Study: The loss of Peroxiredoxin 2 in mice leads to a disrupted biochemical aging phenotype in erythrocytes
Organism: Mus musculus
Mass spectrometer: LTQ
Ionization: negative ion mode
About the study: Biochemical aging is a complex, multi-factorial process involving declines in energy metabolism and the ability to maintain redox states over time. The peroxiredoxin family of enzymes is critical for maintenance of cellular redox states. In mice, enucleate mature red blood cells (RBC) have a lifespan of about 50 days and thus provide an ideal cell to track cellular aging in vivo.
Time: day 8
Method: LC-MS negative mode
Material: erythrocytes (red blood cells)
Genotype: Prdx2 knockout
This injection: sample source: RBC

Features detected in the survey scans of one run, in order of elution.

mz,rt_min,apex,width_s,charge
100.4,4.96,2.2e3,4,-
311.1,4.96,1.1e4,2,-
312.3,4.96,4.9e3,7,-
242.2,4.96,3.5e3,6,-
360.2,4.96,2.7e3,2,-
206.0,4.96,1.6e3,6,-
415.2,4.96,1.6e3,9,-
479.3,4.96,1.3e3,3,-
463.2,4.96,1.3e3,4,-
449.9,4.96,1.1e3,4,-
390.3,4.96,9.7e2,6,-
485.7,4.96,9.7e2,3,-
712.1,4.96,9.5e2,3,-
472.5,4.96,9.4e2,4,-
387.5,4.97,1.5e3,3,-
491.7,4.97,1.4e3,3,-
375.1,4.97,1.4e3,4,-
335.6,4.97,1.3e3,4,-
570.6,4.97,1.2e3,5,-
728.3,4.97,9.6e2,3,-
584.5,4.97,9.3e2,2,-
446.5,4.98,1.7e3,2,-
294.1,4.98,1.5e3,4,-
694.4,4.98,1.5e3,3,-
406.1,4.98,1.3e3,3,-
622.3,4.98,1.1e3,6,-
423.4,4.98,1.0e3,5,-
456.2,4.99,3.5e3,2,-
457.1,4.99,2.3e3,4,-
425.1,4.99,1.5e3,4,-
432.2,4.99,1.2e3,6,1
362.2,4.99,9.5e2,5,-
136.2,4.99,4.7e3,39,-
396.8,4.99,2.2e3,4,-
386.8,4.99,1.9e3,2,-
274.1,4.99,1.1e3,4,-
444.7,4.99,1.0e3,3,-
248.2,5.00,2.5e3,2,-
301.3,5.00,2.3e3,3,-
653.0,5.00,2.2e3,2,-
363.4,5.00,1.8e3,4,-
400.2,5.00,1.6e3,3,-
488.4,5.00,1.0e3,9,-
474.1,5.01,4.2e3,3,-
449.2,5.01,3.4e3,3,-
118.2,5.01,3.1e3,22,-
301.0,5.01,2.4e3,6,-
341.3,5.01,2.2e3,4,-
302.1,5.01,1.5e3,6,-
631.1,5.01,1.5e3,1,-
389.0,5.01,1.2e3,2,-
304.2,5.01,1.1e3,7,-
510.6,5.01,9.7e2,4,-
398.7,5.02,3.8e3,2,-
360.8,5.02,1.6e3,3,-
471.8,5.02,1.1e3,4,-
266.4,5.02,9.6e3,2,-
228.3,5.02,5.4e3,8,-
504.3,5.02,4.5e3,2,-
321.1,5.02,2.4e3,2,-
342.2,5.02,2.3e3,3,-
140.3,5.02,2.1e3,13,-
427.2,5.02,1.4e3,3,-
550.4,5.03,1.2e3,3,-
516.4,5.03,9.4e2,3,-
335.3,5.04,2.0e3,3,-
388.8,5.04,1.7e3,3,-
462.1,5.04,1.3e3,6,-
878.1,5.04,1.2e3,7,-
405.1,5.04,1.1e3,4,-
426.0,5.04,9.1e2,3,-
526.3,5.05,2.2e3,4,-
439.2,5.05,1.3e3,4,-
487.0,5.05,9.5e2,3,-
648.0,5.05,3.8e3,3,1
490.9,5.05,2.2e3,3,-
453.1,5.05,1.6e3,1,-
349.1,5.05,1.4e3,3,-
441.0,5.05,1.3e3,4,-
350.1,5.05,1.2e3,4,-
434.7,5.05,1.1e3,4,-
538.6,5.05,9.8e2,3,-
298.3,5.06,8.0e3,4,-
261.1,5.06,5.9e3,2,-
383.5,5.06,1.8e3,4,-
344.6,5.06,1.5e3,5,-
442.9,5.06,1.5e3,4,-
468.3,5.06,1.0e3,4,-
758.2,5.06,9.5e2,3,-
377.2,5.07,9.3e3,2,-
221.2,5.07,5.3e3,2,-
242.6,5.07,4.6e3,5,-
210.1,5.07,3.8e3,5,-
406.8,5.07,3.2e3,3,-
111.1,5.07,2.9e3,4,-
846.2,5.07,1.8e3,2,-
286.3,5.07,1.7e3,5,-
833.0,5.07,1.7e3,3,-
482.3,5.07,1.7e3,4,-
464.1,5.07,1.3e3,5,-
